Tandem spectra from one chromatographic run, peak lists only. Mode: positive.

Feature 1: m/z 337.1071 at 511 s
data = [(132.981, 170), (197.048, 148), (219.214, 126), (235.238, 144), (265.723, 72), (266.954, 126), (317.192, 130), (321.311, 170), (335.177, 206), (335.255, 61), (337.104, 1000)]

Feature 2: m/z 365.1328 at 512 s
data = [(78.911, 50), (97.011, 62), (102.963, 97), (151.964, 69), (158.964, 131), (181.000, 74), (192.800, 90), (196.010, 128), (226.954, 152), (243.097, 95), (247.079, 102), (252.882, 76), (253.874, 83), (303.148, 50), (309.792, 67), (340.715, 50), (345.278, 112), (361.069, 57), (363.164, 135), (363.278, 100), (365.137, 1000)]

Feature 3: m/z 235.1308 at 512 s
data = [(100.967, 147), (155.814, 167), (192.029, 147), (209.058, 147), (210.887, 162), (210.910, 211), (211.095, 240), (232.988, 127), (233.078, 181), (235.132, 1000)]

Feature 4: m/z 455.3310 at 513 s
data = [(117.883, 232), (318.090, 127), (320.865, 260), (321.910, 366), (413.268, 253), (413.818, 134), (414.272, 268), (417.389, 324), (422.438, 190), (424.978, 211), (441.273, 218), (451.880, 190), (452.168, 239), (452.333, 176), (453.176, 197), (453.417, 176), (455.333, 1000)]

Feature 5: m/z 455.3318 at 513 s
data = [(184.076, 15), (229.110, 123), (250.107, 41), (317.157, 94), (345.130, 114), (373.839, 109), (412.722, 91), (413.272, 100), (414.268, 126), (430.998, 123), (452.774, 23), (453.329, 109), (455.329, 1000)]

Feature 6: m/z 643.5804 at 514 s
data = [(91.013, 736), (104.986, 547), (121.011, 849), (137.000, 774), (138.008, 679), (243.929, 793), (250.973, 1000), (342.307, 641), (369.878, 660), (379.831, 698), (391.215, 396), (391.317, 604), (392.290, 755), (394.307, 641), (430.899, 151), (437.185, 585), (460.946, 736), (470.447, 434), (484.906, 679), (511.006, 604), (531.669, 434), (544.560, 905), (575.135, 736), (625.609, 981), (626.590, 717), (627.108, 585), (641.424, 736)]

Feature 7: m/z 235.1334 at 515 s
data = [(136.016, 119), (215.896, 135), (233.109, 135), (235.131, 1000)]

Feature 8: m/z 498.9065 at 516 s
data = [(120.002, 342), (145.935, 355), (158.962, 296), (206.963, 395), (226.951, 1000), (227.203, 171), (233.760, 204), (294.940, 303), (337.105, 132), (351.206, 335), (362.932, 612), (366.379, 158), (430.903, 178), (430.918, 309), (431.928, 329), (433.476, 99), (439.055, 178), (456.334, 132), (456.832, 230), (464.263, 178), (467.305, 99), (496.865, 53), (497.246, 191), (497.354, 184), (497.380, 276)]

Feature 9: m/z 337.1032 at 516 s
data = [(105.053, 92), (212.085, 17), (268.299, 115), (270.845, 95), (282.280, 120), (299.158, 146), (303.310, 138), (319.170, 75), (334.381, 109), (335.146, 69), (335.226, 112), (337.107, 1000)]

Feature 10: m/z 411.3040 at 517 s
data = [(225.969, 102), (341.041, 409), (354.320, 268), (375.460, 307), (389.174, 283), (411.308, 1000)]

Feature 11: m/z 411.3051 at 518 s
data = [(147.832, 283), (214.067, 604), (254.251, 774), (266.178, 491), (296.178, 509), (297.182, 547), (301.217, 679), (318.136, 887), (329.009, 151), (358.216, 453), (372.182, 415), (372.313, 1000), (392.314, 604), (395.364, 736), (404.931, 472), (409.268, 981)]

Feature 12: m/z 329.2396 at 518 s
data = [(125.123, 289), (255.214, 205), (287.197, 314), (329.241, 1000)]

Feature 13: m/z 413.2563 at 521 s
data = [(99.993, 328), (206.196, 293), (208.825, 328), (269.170, 302), (301.214, 284), (340.880, 233), (354.275, 319), (379.393, 293), (391.290, 78), (395.363, 267), (397.174, 138), (408.922, 164), (411.301, 422), (413.260, 1000)]

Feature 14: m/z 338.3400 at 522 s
data = [(125.127, 324), (128.952, 338), (145.050, 346), (164.151, 294), (170.154, 287), (184.168, 331), (202.962, 331), (205.191, 257), (208.799, 331), (226.214, 265), (252.271, 110), (254.768, 287), (260.252, 287), (268.268, 257), (296.061, 176), (303.305, 250), (321.029, 221), (321.307, 206), (322.303, 213), (322.328, 221), (334.312, 272), (336.678, 74), (338.344, 1000)]

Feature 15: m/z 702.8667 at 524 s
data = [(158.965, 246), (194.986, 129), (226.951, 1000), (262.943, 129), (269.183, 143), (275.169, 157), (292.932, 139), (359.124, 143), (362.909, 136), (364.177, 132), (417.360, 146), (430.915, 279), (431.915, 139), (446.342, 179), (498.895, 279), (532.527, 129), (539.924, 136), (549.909, 186), (566.889, 268), (567.891, 218), (601.560, 143), (634.871, 189), (692.843, 157), (698.976, 168), (699.489, 136), (699.983, 214), (701.071, 207), (702.860, 250)]

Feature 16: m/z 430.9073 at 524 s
data = [(158.960, 458), (159.965, 194), (182.911, 227), (184.890, 185), (226.950, 1000), (232.274, 93), (252.869, 148), (320.865, 204), (346.225, 144), (408.205, 162), (410.254, 190), (428.456, 162), (429.256, 107), (429.314, 120), (429.363, 148)]

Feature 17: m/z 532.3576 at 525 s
data = [(142.147, 121), (158.967, 189), (177.117, 49), (209.219, 38), (226.952, 121), (228.947, 128), (230.235, 64), (250.879, 177), (259.024, 158), (270.995, 106), (277.177, 136), (279.854, 113), (362.929, 102), (365.139, 106), (396.817, 166), (446.380, 91), (454.928, 147), (471.795, 106), (488.304, 91), (507.332, 204), (529.368, 294), (529.413, 200), (529.445, 151), (529.879, 162), (530.243, 125), (530.378, 208), (530.419, 140), (532.355, 1000)]

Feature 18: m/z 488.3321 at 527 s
data = [(226.953, 308), (249.129, 146), (339.316, 246), (352.897, 215), (352.928, 138), (389.351, 131), (405.083, 200), (408.069, 131), (420.208, 177), (421.894, 261), (421.923, 238), (422.798, 285), (427.283, 308), (453.791, 254), (463.475, 177), (476.089, 115), (485.121, 215), (485.332, 608), (486.348, 769), (486.389, 246), (488.333, 1000)]

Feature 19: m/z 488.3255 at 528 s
data = [(158.962, 402), (221.098, 339), (235.129, 330), (237.077, 393), (348.986, 375), (353.908, 286), (362.929, 259), (363.790, 232), (365.146, 277), (374.266, 303), (401.322, 286), (413.235, 303), (479.744, 143), (484.420, 62), (485.178, 295), (485.336, 259), (485.485, 384), (485.853, 393), (486.222, 455), (486.362, 455), (488.331, 1000)]

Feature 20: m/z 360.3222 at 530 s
data = [(135.027, 50), (147.121, 40), (148.040, 44), (158.964, 87), (174.925, 27), (195.860, 61), (198.109, 39), (198.235, 26), (199.135, 26), (207.765, 47), (211.089, 30), (221.969, 44), (226.952, 136), (227.969, 115), (245.149, 46), (267.257, 30), (268.273, 44), (274.199, 50), (294.123, 46), (299.034, 32), (321.247, 44), (326.983, 37), (343.317, 38), (345.171, 45), (345.274, 42), (352.928, 47), (360.323, 1000)]

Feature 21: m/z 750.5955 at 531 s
data = [(132.988, 203), (158.965, 199), (212.268, 181), (252.872, 203), (286.850, 159), (301.131, 159), (302.891, 190), (312.021, 221), (331.157, 146), (348.292, 203), (351.154, 190), (365.143, 155), (367.337, 203), (410.275, 128), (413.269, 1000), (413.507, 124), (414.267, 217), (415.245, 155), (458.897, 137), (476.354, 155), (556.252, 195), (651.408, 190), (657.667, 119), (660.804, 133), (703.493, 133), (728.830, 217), (746.871, 203), (748.449, 146)]

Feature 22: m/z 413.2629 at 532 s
data = [(107.964, 102), (140.149, 76), (226.958, 51), (261.786, 92), (301.139, 67), (302.147, 80), (326.901, 78), (327.808, 100), (371.169, 112), (394.035, 73), (396.667, 63), (410.380, 102), (411.175, 80), (411.268, 41), (411.312, 186), (411.360, 84), (411.756, 80), (413.267, 1000)]

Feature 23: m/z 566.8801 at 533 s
data = [(74.876, 122), (152.050, 134), (154.116, 119), (158.965, 122), (160.971, 119), (173.077, 134), (188.988, 134), (219.058, 137), (226.950, 800), (259.024, 144), (294.944, 134), (296.867, 122), (314.190, 134), (357.670, 147), (362.926, 525), (362.986, 166), (363.938, 134), (385.903, 119), (430.913, 1000), (432.914, 128), (432.929, 125), (498.395, 178), (498.900, 262), (532.018, 225), (564.398, 125), (564.927, 153), (565.344, 159), (566.883, 231)]

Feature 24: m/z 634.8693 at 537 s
data = [(109.098, 225), (158.962, 281), (184.858, 174), (226.950, 556), (277.180, 174), (282.277, 208), (294.941, 174), (311.322, 180), (314.264, 163), (320.865, 208), (324.050, 214), (362.926, 1000), (363.930, 141), (365.927, 225), (367.070, 146), (430.912, 225), (431.168, 157), (435.165, 202), (445.284, 157), (497.371, 185), (498.833, 270), (498.909, 242), (499.918, 124), (507.140, 191), (567.054, 157), (631.447, 202), (632.435, 247), (633.129, 141)]

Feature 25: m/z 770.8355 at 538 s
data = [(158.967, 137), (226.952, 1000), (295.199, 137), (362.918, 159), (399.729, 150), (418.203, 186), (430.909, 279), (498.899, 310), (540.522, 137), (548.744, 212), (566.891, 394), (634.871, 442), (635.385, 146), (640.507, 190), (667.442, 137), (685.492, 195), (702.871, 465), (703.868, 234), (706.114, 190), (706.162, 159), (713.490, 168), (724.511, 230), (725.663, 199), (725.878, 150), (767.670, 177), (767.942, 155), (768.533, 212), (768.649, 186)]

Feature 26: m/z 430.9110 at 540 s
data = [(158.078, 123), (158.961, 278), (179.008, 74), (213.127, 120), (226.954, 1000), (227.960, 134), (244.962, 180), (294.940, 151), (295.083, 134), (297.302, 116), (311.287, 123), (362.376, 120), (362.930, 416), (366.860, 53), (388.853, 109), (389.815, 113), (415.241, 176), (428.292, 120), (429.145, 109), (429.265, 116), (429.322, 137), (430.909, 88)]

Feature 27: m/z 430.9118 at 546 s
data = [(135.117, 193), (148.158, 261), (158.968, 230), (190.147, 248), (198.981, 236), (210.982, 193), (226.953, 1000), (227.948, 193), (228.956, 217), (229.963, 280), (245.146, 205), (249.912, 323), (294.945, 199), (295.986, 211), (320.858, 230), (322.275, 224), (340.351, 255), (362.925, 311), (363.921, 248), (366.147, 186), (366.182, 193), (393.241, 199), (411.364, 217), (412.378, 248), (428.299, 360), (428.366, 360), (429.323, 261), (429.359, 280)]

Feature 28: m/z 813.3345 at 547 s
data = [(226.952, 1000), (227.951, 339), (235.129, 347), (269.981, 322), (339.287, 356), (370.966, 381), (404.822, 347), (457.845, 331), (470.935, 356), (473.877, 339), (474.800, 331), (582.384, 322), (610.950, 331), (668.727, 313), (676.876, 475), (707.728, 381), (732.359, 313), (744.664, 313), (767.948, 449), (789.832, 398), (792.835, 365), (799.636, 365), (809.612, 331), (810.057, 517), (810.326, 466), (810.762, 424), (811.499, 424), (811.666, 534)]

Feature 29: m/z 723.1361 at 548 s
data = [(252.879, 113), (274.249, 123), (299.217, 128), (301.200, 89), (311.947, 106), (337.113, 108), (379.902, 96), (385.231, 94), (430.904, 69), (447.900, 71), (488.868, 94), (498.891, 160), (608.857, 106), (608.901, 91), (651.729, 89), (655.342, 96), (657.351, 71), (663.950, 94), (686.440, 71), (686.504, 81), (704.424, 101), (704.709, 91), (705.565, 76), (707.830, 101), (719.481, 71), (719.954, 89), (721.473, 79), (723.137, 1000)]

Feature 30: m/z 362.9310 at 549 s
data = [(98.015, 82), (107.958, 55), (135.060, 126), (139.117, 137), (158.010, 63), (158.962, 260), (173.074, 96), (181.032, 123), (195.064, 96), (197.071, 33), (199.892, 110), (200.140, 142), (226.952, 1000), (227.933, 71), (227.961, 137), (228.758, 66), (228.959, 82), (243.103, 112), (247.035, 33), (293.188, 82), (294.941, 82), (322.265, 101), (360.320, 219), (361.127, 96), (361.151, 63), (361.198, 110), (361.225, 93), (361.324, 82)]

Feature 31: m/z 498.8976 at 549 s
data = [(158.965, 159), (159.178, 46), (165.931, 76), (189.134, 142), (211.133, 106), (226.877, 93), (226.954, 1000), (294.943, 268), (324.011, 106), (332.089, 70), (336.971, 113), (337.095, 109), (360.117, 76), (362.923, 450), (363.927, 76), (431.251, 99), (455.120, 136), (459.359, 99), (470.953, 30), (475.417, 136), (476.398, 96), (479.932, 66), (496.188, 106), (497.265, 89), (497.384, 245)]

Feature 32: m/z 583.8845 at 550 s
data = [(142.162, 236), (158.963, 354), (226.953, 1000), (281.288, 260), (285.261, 236), (297.292, 236), (301.142, 268), (310.915, 276), (320.858, 291), (379.937, 433), (379.964, 181), (381.206, 409), (386.236, 205), (431.904, 181), (446.890, 346), (447.904, 701), (448.870, 276), (461.220, 260), (498.900, 323), (515.919, 220), (548.339, 236), (550.317, 252), (571.409, 276), (581.061, 433), (581.387, 346), (581.540, 331), (581.799, 268), (582.275, 299)]

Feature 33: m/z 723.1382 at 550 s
data = [(111.122, 323), (226.945, 217), (254.105, 270), (262.992, 164), (299.685, 196), (304.688, 175), (338.107, 190), (355.062, 222), (362.921, 196), (379.823, 196), (419.176, 153), (422.892, 228), (488.533, 180), (529.954, 153), (576.338, 159), (646.323, 164), (658.805, 185), (685.420, 190), (698.839, 159), (714.894, 190), (719.494, 265), (719.557, 190), (719.964, 180), (720.279, 354), (720.482, 164), (721.485, 164), (721.578, 196), (723.137, 1000)]

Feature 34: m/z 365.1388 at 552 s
data = [(158.962, 151), (161.209, 60), (174.930, 60), (181.196, 76), (184.893, 39), (201.157, 63), (216.751, 42), (226.953, 102), (227.027, 15), (227.237, 37), (228.959, 70), (229.939, 57), (247.220, 23), (250.895, 57), (251.011, 52), (268.756, 45), (277.018, 68), (298.883, 60), (308.029, 54), (320.854, 50), (337.683, 50), (363.247, 78), (365.135, 1000)]

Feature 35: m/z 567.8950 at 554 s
data = [(75.875, 128), (117.957, 84), (126.109, 134), (158.964, 249), (226.949, 645), (234.281, 115), (260.134, 81), (281.004, 125), (301.207, 93), (339.841, 69), (350.207, 115), (358.175, 65), (362.921, 352), (363.923, 84), (365.836, 125), (430.915, 1000), (431.925, 115), (498.880, 131), (498.893, 81), (499.367, 75), (501.820, 125), (519.319, 122), (524.845, 125), (559.233, 72), (564.332, 72), (564.931, 131), (565.347, 103), (565.993, 118)]

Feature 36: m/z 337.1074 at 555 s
data = [(96.909, 932), (137.138, 841), (154.126, 1000), (156.137, 750), (195.209, 863), (203.059, 909), (254.842, 659), (266.847, 341), (276.121, 682), (311.793, 455), (321.807, 409), (326.174, 227), (332.757, 568), (335.203, 773)]

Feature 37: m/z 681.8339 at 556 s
data = [(182.966, 554), (202.951, 847), (226.954, 785), (263.096, 600), (263.121, 631), (306.902, 554), (330.839, 600), (346.822, 646), (362.929, 985), (365.120, 616), (365.166, 646), (395.898, 693), (495.276, 739), (496.307, 723), (541.388, 631), (573.161, 862), (577.836, 585), (611.871, 585), (620.289, 662), (625.465, 677), (659.123, 539), (673.446, 862), (679.425, 585), (679.498, 554), (679.558, 600), (679.664, 677), (679.949, 862), (680.209, 1000)]

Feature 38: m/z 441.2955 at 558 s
data = [(226.952, 884), (240.899, 673), (282.163, 654), (306.902, 731), (321.165, 558), (329.248, 923), (371.158, 692), (387.116, 500), (389.167, 846), (401.247, 962), (434.875, 423), (438.485, 615), (439.148, 827), (439.256, 308), (439.306, 1000)]

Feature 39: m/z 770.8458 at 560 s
data = [(89.047, 141), (94.891, 225), (196.981, 161), (226.952, 1000), (227.949, 135), (233.192, 135), (259.024, 138), (362.924, 154), (404.914, 183), (404.954, 138), (430.909, 325), (498.900, 183), (499.918, 141), (500.955, 158), (501.967, 148), (566.891, 164), (634.882, 412), (702.877, 267), (717.520, 187), (727.294, 141), (753.003, 164), (757.486, 161), (764.846, 264), (767.038, 135), (768.181, 135), (769.061, 138), (769.140, 154), (770.854, 366)]

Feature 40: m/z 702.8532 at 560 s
data = [(158.960, 211), (187.980, 191), (226.948, 964), (230.981, 196), (276.256, 304), (291.153, 170), (294.939, 232), (321.871, 222), (336.923, 222), (357.963, 211), (362.931, 587), (365.128, 237), (428.910, 165), (430.919, 1000), (431.920, 201), (432.917, 191), (454.452, 170), (458.714, 186), (472.885, 180), (498.905, 500), (500.924, 263), (521.052, 165), (569.364, 217), (634.857, 268), (677.501, 201), (680.171, 273), (688.674, 180), (699.829, 242)]

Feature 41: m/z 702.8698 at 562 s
data = [(136.881, 261), (158.959, 681), (226.951, 1000), (227.951, 290), (249.761, 297), (263.253, 290), (294.898, 283), (294.937, 478), (295.928, 326), (314.222, 319), (321.914, 290), (331.893, 341), (347.378, 333), (362.923, 507), (363.915, 283), (365.127, 283), (430.913, 884), (431.143, 341), (498.904, 572), (499.906, 261), (508.346, 275), (566.833, 398), (566.893, 290), (578.950, 326), (641.903, 290), (658.095, 297), (662.299, 275), (699.434, 341)]

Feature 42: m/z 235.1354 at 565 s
data = [(121.040, 1000), (151.861, 340), (152.866, 661), (186.882, 585), (189.876, 736)]

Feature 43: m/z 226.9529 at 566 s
data = [(90.975, 596), (98.955, 161), (112.031, 244), (119.967, 202), (135.972, 171), (158.966, 1000), (161.967, 238), (186.974, 187), (186.993, 207), (195.133, 264), (197.101, 192), (198.108, 78), (210.820, 155), (225.117, 166), (225.141, 238)]

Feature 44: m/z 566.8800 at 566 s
data = [(138.008, 146), (142.845, 115), (153.001, 160), (158.964, 420), (171.014, 108), (205.884, 156), (226.950, 1000), (259.011, 139), (294.931, 392), (296.991, 153), (300.085, 111), (306.888, 101), (362.922, 635), (363.922, 87), (364.929, 118), (430.910, 403), (430.965, 94), (433.112, 87), (434.475, 90), (453.332, 139), (497.379, 153), (502.885, 146), (509.176, 125), (533.533, 160), (564.440, 128), (564.638, 80), (565.093, 87), (565.329, 80)]

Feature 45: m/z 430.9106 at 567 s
data = [(158.965, 95), (167.143, 115), (169.957, 98), (190.040, 81), (226.951, 1000), (227.870, 25), (228.953, 32), (229.245, 34), (235.138, 66), (242.024, 23), (243.165, 76), (252.882, 42), (294.941, 78), (311.297, 106), (362.860, 47), (362.924, 136), (364.929, 60), (365.120, 55), (366.143, 60), (389.834, 42), (393.312, 91), (427.271, 26), (429.315, 72)]

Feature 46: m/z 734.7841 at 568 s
data = [(158.957, 226), (200.951, 360), (217.206, 237), (226.952, 1000), (294.942, 215), (326.321, 237), (336.915, 199), (336.959, 215), (408.133, 258), (430.914, 365), (460.920, 204), (463.213, 263), (490.872, 194), (498.917, 242), (540.670, 237), (566.907, 253), (567.892, 194), (603.524, 226), (626.126, 204), (661.833, 242), (711.089, 258), (713.165, 194), (731.536, 436), (732.027, 296), (732.133, 220), (732.542, 409), (732.688, 237), (733.020, 220)]

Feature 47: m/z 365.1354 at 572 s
data = [(94.944, 50), (149.894, 59), (151.127, 43), (158.964, 233), (160.966, 63), (183.998, 70), (226.952, 297), (226.997, 52), (228.956, 63), (252.865, 89), (283.054, 66), (308.729, 85), (319.245, 66), (339.930, 64), (340.947, 23), (363.293, 75), (365.137, 1000)]

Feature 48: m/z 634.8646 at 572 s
data = [(156.916, 164), (158.964, 453), (226.951, 1000), (233.995, 138), (281.018, 121), (287.181, 216), (293.144, 216), (294.941, 164), (320.869, 159), (362.923, 987), (363.916, 151), (388.849, 181), (430.916, 479), (431.917, 168), (456.828, 134), (498.902, 116), (500.934, 142), (501.420, 194), (521.990, 172), (528.339, 151), (530.267, 164), (543.521, 129), (546.299, 142), (553.955, 121), (567.790, 138), (612.733, 142), (631.438, 332), (632.446, 138)]

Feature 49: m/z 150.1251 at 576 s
data = [(94.061, 940), (123.970, 780), (124.956, 620), (128.956, 720), (134.083, 740), (135.110, 1000)]

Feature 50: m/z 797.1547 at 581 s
data = [(109.100, 150), (158.961, 157), (226.949, 268), (250.148, 121), (252.872, 121), (362.925, 146), (364.926, 129), (388.829, 150), (457.326, 139), (460.951, 161), (497.376, 164), (564.058, 125), (592.795, 125), (592.830, 168), (594.857, 171), (596.942, 129), (648.324, 154), (707.178, 186), (732.456, 132), (732.672, 164), (760.087, 246), (771.842, 125), (782.750, 186), (784.724, 146), (793.517, 136), (794.057, 143), (795.065, 146), (797.161, 1000)]

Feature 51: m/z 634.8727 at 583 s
data = [(114.935, 142), (158.960, 233), (199.096, 133), (226.953, 1000), (227.947, 109), (230.924, 124), (283.268, 154), (294.946, 118), (296.898, 124), (319.196, 154), (324.147, 148), (325.065, 109), (343.211, 124), (362.930, 208), (365.128, 127), (430.912, 221), (431.024, 115), (431.918, 136), (498.902, 831), (499.911, 115), (499.945, 112), (524.193, 121), (543.400, 148), (566.893, 287), (631.428, 196), (632.089, 133), (632.124, 133), (633.360, 151)]

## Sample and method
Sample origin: Homo sapiens
Instrument: maXis
Run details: material: skin swab
Data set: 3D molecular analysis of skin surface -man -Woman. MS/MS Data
